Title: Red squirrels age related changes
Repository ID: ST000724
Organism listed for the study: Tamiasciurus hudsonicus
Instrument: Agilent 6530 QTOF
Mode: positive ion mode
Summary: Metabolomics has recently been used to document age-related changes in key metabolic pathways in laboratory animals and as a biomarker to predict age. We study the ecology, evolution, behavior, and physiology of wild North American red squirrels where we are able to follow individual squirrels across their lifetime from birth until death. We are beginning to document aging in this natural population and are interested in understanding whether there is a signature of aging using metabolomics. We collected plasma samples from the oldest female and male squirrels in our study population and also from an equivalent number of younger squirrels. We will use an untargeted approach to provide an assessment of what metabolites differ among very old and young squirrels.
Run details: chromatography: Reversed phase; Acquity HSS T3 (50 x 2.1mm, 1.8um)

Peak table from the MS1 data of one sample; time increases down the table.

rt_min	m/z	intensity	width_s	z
22.78	728.458	4.4e3	3	-
22.78	637.471	4.2e3	4	-
22.78	360.220	4.2e3	5	-
22.78	770.467	3.7e3	4	-
22.78	565.420	3.6e3	2	-
22.78	321.232	3.6e3	3	-
22.78	900.714	3.0e3	2	-
22.78	334.171	3.0e3	4	-
22.79	671.574	1.7e4	6	1
22.79	325.267	1.4e4	4	-
22.79	160.101	7.1e3	4	-
22.79	180.615	3.9e3	5	-
22.79	633.150	3.5e3	2	-
22.79	689.484	3.0e3	4	-
22.79	421.334	4.5e3	8	-
22.79	907.749	3.6e3	3	1
22.79	669.464	3.3e3	5	-
22.80	445.330	2.1e4	9	1
22.80	721.508	1.4e4	3	-
22.80	765.533	1.0e4	3	1
22.80	809.562	8.0e3	3	1
22.80	666.637	7.7e3	4	1
22.80	366.194	6.2e3	5	-
22.80	854.568	5.4e3	3	-
22.80	931.761	4.0e3	5	-
22.80	897.618	3.7e3	2	-
22.80	452.389	3.2e3	3	-
22.80	673.553	3.2e3	2	-
22.81	677.482	1.9e4	3	1
22.81	591.449	7.6e3	5	-
22.81	722.487	6.9e3	5	1
22.81	435.351	4.5e3	2	-
22.81	688.460	4.4e3	4	-
22.81	760.568	3.5e3	6	-
22.82	145.954	1.3e4	6	-
22.82	250.179	5.8e3	3	-
22.82	167.015	3.0e3	5	-
22.83	99.969	1.1e4	5	-
22.83	423.346	1.0e4	4	-
22.83	664.459	9.2e3	4	1
22.83	242.212	8.9e3	3	-
22.83	718.464	8.3e3	4	-
22.83	141.959	7.4e3	5	-
22.83	142.990	4.1e3	5	-
22.83	252.643	4.0e3	2	-
22.83	686.448	3.0e3	5	-
22.84	84.960	2.0e4	6	-
22.84	331.264	2.0e4	3	1
22.84	694.468	1.6e4	3	-
22.84	716.453	1.4e4	4	-
22.84	597.368	7.7e3	3	-
22.84	369.211	7.3e3	3	-
22.84	387.185	6.3e3	3	-
22.84	586.422	3.5e3	7	-
22.84	140.995	1.0e4	5	-
22.84	101.964	4.8e3	5	-
22.84	116.986	3.7e3	5	-
22.85	223.169	2.0e4	6	1
22.85	289.193	7.0e3	4	2
22.85	182.967	3.6e3	4	-
22.86	503.270	8.0e3	5	-
22.87	560.386	2.1e4	3	-
22.87	583.395	1.8e4	4	-
22.87	579.403	1.1e4	7	1
22.87	488.334	6.9e3	4	-
22.87	385.236	6.0e3	6	-
22.87	486.313	4.5e3	5	-
22.87	884.566	3.1e3	12	1
22.88	503.377	2.2e4	3	1
22.88	464.374	1.9e4	4	-
22.88	585.411	1.7e4	5	1
22.88	671.561	1.6e4	3	1
22.88	468.347	1.1e4	4	-
22.88	629.443	9.9e3	14	1
22.88	465.375	9.6e3	6	-
22.88	299.257	8.9e3	5	-
22.88	573.428	8.5e3	4	-
22.88	352.196	7.4e3	4	-
22.88	868.539	7.1e3	4	1
22.88	351.231	6.8e3	3	-
22.88	701.469	6.5e3	3	-
22.88	870.557	6.5e3	11	1
22.88	609.451	5.9e3	4	1
22.88	844.565	5.9e3	5	-
22.88	363.185	5.6e3	4	-
22.88	846.560	5.1e3	6	-
22.88	370.215	4.3e3	4	-
22.88	455.337	4.2e3	6	-
22.88	904.738	3.8e3	10	-
22.88	826.528	3.8e3	9	-
22.88	608.445	3.6e3	12	-
22.88	845.580	3.6e3	4	-
22.88	848.560	3.4e3	6	-
22.88	650.454	3.1e3	3	-
22.88	712.456	3.0e3	7	-
22.89	354.195	2.1e4	5	1
22.89	551.435	1.9e4	4	-
22.89	250.177	1.8e4	3	-
22.89	457.331	1.7e4	5	1
22.89	496.342	1.7e4	8	1
22.89	467.206	1.7e4	3	1
22.89	244.191	1.5e4	3	-
22.89	587.428	1.4e4	12	-
22.89	307.264	1.4e4	3	-
22.89	700.454	1.4e4	4	-
22.89	301.210	1.0e4	3	-
22.89	483.337	9.8e3	3	-
22.89	393.219	8.1e3	5	1
22.89	301.142	7.9e3	11	-
22.89	337.231	7.6e3	4	-
22.89	416.223	7.3e3	4	-
22.89	558.387	6.6e3	8	-
22.89	345.211	6.3e3	3	-
22.89	425.226	5.9e3	4	-
22.89	601.447	5.8e3	4	-
22.89	251.197	5.7e3	8	-
22.89	647.454	5.5e3	9	-
22.89	626.455	5.4e3	4	-
22.89	487.233	5.3e3	3	-
22.89	338.198	5.1e3	3	-
22.89	477.374	4.9e3	4	-
22.89	411.245	4.6e3	5	-
22.89	403.350	4.5e3	4	-
22.89	417.337	4.4e3	3	-
22.89	406.180	4.4e3	4	-
22.89	815.559	4.0e3	4	-
22.89	804.546	3.7e3	4	-
22.89	418.332	3.3e3	2	-
22.89	383.216	3.3e3	4	-
22.89	703.534	3.1e3	14	-
22.89	702.461	3.0e3	4	-
22.89	673.537	3.0e3	5	-
22.89	669.456	3.0e3	4	-
22.89	221.174	2.2e4	3	-
22.89	860.546	1.7e4	4	1
22.89	485.305	1.4e4	5	-
22.89	838.559	1.2e4	8	-
22.89	362.302	1.0e4	3	-
22.89	266.173	1.0e4	3	-
22.89	284.294	8.7e3	3	-
22.89	552.429	8.6e3	3	-
22.89	306.276	7.0e3	2	-
22.89	495.365	6.7e3	3	-
22.89	710.441	6.2e3	3	-
22.89	339.286	6.2e3	4	-
22.89	341.201	6.1e3	5	-
22.89	220.166	5.9e3	3	-
22.89	555.382	5.0e3	6	-
22.89	399.220	4.7e3	4	-
22.89	529.360	3.6e3	4	-
22.89	606.432	3.5e3	8	-
22.90	836.548	1.8e4	8	1
22.90	507.346	1.5e4	5	-
22.90	225.184	5.9e3	5	-
22.90	959.699	3.4e3	5	-
22.90	553.419	3.4e3	4	-
22.90	427.336	3.1e3	6	-
22.90	981.725	3.1e3	4	-
22.90	955.752	3.0e3	9	-
22.91	168.614	6.0e3	5	-
22.91	514.438	5.9e3	4	-
22.91	874.570	3.7e3	9	-
22.92	873.580	3.5e3	7	-
22.93	145.954	1.2e4	3	-
22.93	186.981	9.9e3	3	-
22.93	99.970	9.0e3	3	-
22.93	140.995	8.2e3	3	-
22.93	142.990	3.5e3	2	-
22.93	101.964	3.3e3	2	-
22.94	642.405	7.2e3	3	-
22.94	867.604	5.9e3	3	-
22.94	653.435	4.3e3	7	-
22.94	644.437	3.9e3	4	-
22.94	911.639	3.4e3	3	-
22.94	464.364	3.3e3	3	-
22.95	437.361	2.2e4	3	1
22.95	558.398	2.2e4	3	-
22.95	459.346	1.6e4	5	1
22.95	852.541	1.5e4	5	1
22.95	435.346	1.5e4	5	1
22.95	735.526	1.3e4	3	-
22.95	576.470	1.2e4	2	-
22.95	632.450	1.1e4	10	-
22.95	779.549	9.5e3	3	1
22.95	453.337	9.3e3	15	1
22.95	823.579	8.2e3	3	1
22.95	341.182	7.9e3	5	-
22.95	461.358	6.7e3	5	1
22.95	876.553	6.5e3	10	1
22.95	839.570	6.4e3	9	-
22.95	566.445	6.2e3	3	-
22.95	337.185	6.1e3	5	-
22.95	695.484	5.2e3	7	1
22.95	368.211	4.2e3	9	-
22.95	874.781	3.9e3	21	-
22.95	732.491	3.2e3	3	-
22.95	458.340	3.2e3	3	-
22.95	277.217	3.0e3	8	-
22.95	826.541	3.0e3	6	-
22.95	737.510	3.0e3	4	-
22.96	175.015	2.3e4	2	-
22.96	647.470	2.1e4	3	-
22.96	332.293	1.9e4	3	-
22.96	327.228	1.8e4	4	1
22.96	496.348	1.7e4	2	-
22.96	691.500	1.7e4	3	1
22.96	569.422	1.3e4	11	1
22.96	431.351	1.2e4	6	1
22.96	339.281	1.2e4	3	-
22.96	862.561	1.2e4	8	1
22.96	611.435	1.0e4	13	1
22.96	854.554	9.9e3	5	1
22.96	525.377	8.1e3	4	1
22.96	905.752	8.0e3	8	-
22.96	531.373	8.0e3	8	-
22.96	856.568	7.8e3	4	1
22.96	858.580	7.2e3	8	1
22.96	505.390	7.1e3	4	-
22.96	451.240	7.1e3	4	1
22.96	477.369	6.5e3	2	-
22.96	907.748	6.4e3	14	1
22.96	522.399	6.3e3	7	-
22.96	840.576	6.2e3	9	-
22.96	419.347	6.1e3	5	-
22.96	410.215	6.0e3	4	-
22.96	265.252	5.6e3	4	-
22.96	673.554	5.1e3	5	-
22.96	687.521	5.1e3	2	-
22.96	511.365	5.0e3	7	-
22.96	850.534	4.9e3	10	-
22.96	669.476	4.8e3	3	-
22.96	601.462	4.7e3	4	-
22.96	650.429	4.6e3	5	-
22.96	363.258	4.5e3	5	-
22.96	568.426	4.2e3	5	-
22.96	432.196	4.2e3	4	-
22.96	815.568	4.1e3	5	1
22.96	686.535	4.1e3	2	-
22.96	773.653	3.9e3	10	-
22.96	797.536	3.9e3	2	-
22.96	580.488	3.7e3	3	-
22.96	848.571	3.7e3	8	-
22.96	655.444	3.6e3	11	-
22.96	305.243	3.6e3	5	-
22.96	771.630	3.5e3	10	-
22.96	504.384	3.5e3	3	-
22.96	841.592	3.5e3	11	-
22.96	657.460	3.4e3	10	-
22.96	878.705	3.4e3	10	-
22.96	744.529	3.3e3	3	-
22.96	728.489	3.3e3	4	-
22.96	391.341	3.1e3	6	-
22.96	701.534	3.1e3	3	-
22.96	891.687	2.9e3	5	-
22.97	467.207	2.3e4	4	1
22.97	427.341	2.0e4	2	-
22.97	279.159	2.0e4	3	-
22.97	279.231	1.9e4	10	1
22.97	369.352	1.6e4	15	1
22.97	362.237	1.6e4	5	-
22.97	806.556	1.4e4	3	1
22.97	378.267	1.3e4	2	-
22.97	487.328	1.3e4	5	-
22.97	903.740	1.1e4	9	1
22.97	899.709	8.5e3	13	1
22.97	251.201	8.4e3	3	-
22.97	607.445	7.8e3	6	-
22.97	931.767	7.7e3	12	1
22.97	719.548	7.2e3	8	-
22.97	267.266	7.1e3	4	-
22.97	367.224	7.0e3	6	-
22.97	868.552	7.0e3	6	-
22.97	520.393	6.6e3	6	-
22.97	549.437	6.4e3	12	-
22.97	927.731	6.4e3	12	1
22.97	880.568	6.3e3	7	-
22.97	167.032	5.9e3	2	-
22.97	359.315	5.5e3	2	-
22.97	405.360	5.5e3	7	-
22.97	864.574	5.4e3	6	-
22.97	832.560	5.4e3	10	1
22.97	863.700	5.3e3	10	1
22.97	423.324	5.3e3	4	-
22.97	149.024	5.2e3	2	-
22.97	167.066	5.0e3	4	-
22.97	379.200	5.0e3	3	-
22.97	379.296	4.8e3	3	-
22.97	882.576	4.8e3	10	1
22.97	896.564	4.3e3	5	1
22.97	716.464	4.2e3	8	-
22.97	621.470	4.2e3	4	-
22.97	758.551	4.1e3	5	1
22.97	720.533	4.0e3	7	-
22.97	668.446	3.9e3	4	-
22.97	849.674	3.9e3	12	-
22.97	875.711	3.9e3	3	1
22.97	436.347	3.9e3	6	-
22.97	295.227	3.8e3	3	-
22.97	892.551	3.8e3	10	1
22.97	898.583	3.8e3	8	-
22.97	844.561	3.8e3	5	-
22.97	835.559	3.6e3	3	-
22.97	886.566	3.6e3	9	-
22.97	866.576	3.6e3	2	-
22.97	919.726	3.5e3	13	-
22.97	659.467	3.5e3	9	-
22.97	501.382	3.3e3	10	-
22.97	663.488	3.1e3	7	-
22.98	812.544	1.5e4	4	1
22.98	639.465	1.1e4	6	1
22.98	571.434	9.8e3	8	1
22.98	901.724	9.5e3	10	1
22.98	365.298	7.1e3	3	-
22.98	494.388	7.0e3	5	-
22.98	74.097	6.1e3	5	-
22.98	834.541	6.0e3	7	-
22.98	485.359	5.7e3	9	-
22.98	609.431	5.5e3	8	-
22.98	645.450	5.0e3	9	-
22.98	488.338	4.1e3	5	-
22.98	853.717	3.5e3	8	-
22.98	921.743	3.5e3	11	-
22.98	888.575	2.9e3	12	-
22.99	523.433	1.2e4	4	-
22.99	384.207	5.0e3	7	-
22.99	945.742	3.4e3	14	1
22.99	293.248	1.6e4	3	1
22.99	630.464	5.4e3	4	-
23.00	495.403	2.3e4	3	-
23.00	411.251	1.2e4	4	1
23.00	333.280	8.0e3	3	1
23.00	371.226	5.1e3	2	-
23.00	349.273	4.3e3	5	-
23.00	726.478	4.1e3	2	-
23.00	768.517	3.9e3	3	-
23.00	583.257	3.4e3	10	-
23.00	687.500	3.0e3	5	-
23.01	389.199	4.5e3	3	-
23.01	818.543	3.0e3	5	1
23.01	891.699	3.0e3	7	-
23.02	599.466	2.1e4	9	1
23.02	584.407	4.1e3	4	-
23.03	168.982	2.2e4	20	-
23.03	295.220	3.6e3	6	-
23.04	145.955	1.6e4	7	-
23.04	127.957	5.8e3	20	-
23.04	174.958	4.7e3	21	-
23.04	133.930	3.4e3	6	-
23.04	84.960	2.3e4	7	-
23.04	99.969	1.4e4	7	-
23.04	141.960	8.6e3	7	-
23.04	173.961	5.1e3	22	-
23.04	101.964	5.1e3	7	-
23.04	142.991	4.5e3	6	-
23.04	672.445	4.3e3	4	-
23.04	167.014	3.6e3	4	-
23.04	672.933	3.5e3	3	-
23.05	140.995	1.1e4	7	-
23.05	790.559	8.1e3	5	1
23.05	351.286	7.7e3	3	-
23.05	650.420	7.6e3	4	2
23.05	567.409	5.0e3	4	-
23.05	116.986	4.6e3	7	-
23.05	309.210	4.5e3	4	-
23.05	648.431	3.3e3	4	-
23.05	176.953	3.0e3	11	-
23.06	639.458	1.1e4	5	-
23.06	524.374	1.0e4	3	-
23.06	584.384	9.1e3	3	2
23.06	601.487	6.5e3	5	-
23.06	640.491	4.4e3	3	-
23.06	628.910	4.2e3	3	-
23.06	169.984	3.6e3	19	-
23.06	159.982	3.4e3	19	-
23.06	581.902	3.1e3	3	2
23.07	651.415	2.1e4	5	1
23.07	644.413	1.9e4	5	-
23.07	540.359	1.2e4	3	-
23.07	451.375	1.2e4	9	-
23.07	251.201	8.8e3	4	-
23.07	649.416	7.9e3	7	-
23.07	365.202	7.2e3	2	-
23.07	523.420	7.0e3	4	-
23.07	433.365	6.7e3	5	1
23.07	405.369	5.3e3	7	-
23.07	562.870	5.3e3	3	-
23.07	605.471	5.2e3	4	-
23.07	560.438	5.2e3	5	-
23.07	499.373	4.6e3	6	1
23.07	794.536	4.0e3	4	1
23.07	559.889	3.6e3	3	-
23.07	537.876	3.1e3	2	-
23.08	297.243	1.1e4	5	-
23.08	269.248	9.4e3	3	1
23.08	317.228	6.2e3	4	-
23.08	518.845	6.2e3	2	-
23.08	522.412	5.8e3	7	-
23.08	537.412	5.3e3	2	-
23.08	315.253	5.3e3	3	-
23.08	810.534	4.6e3	5	-
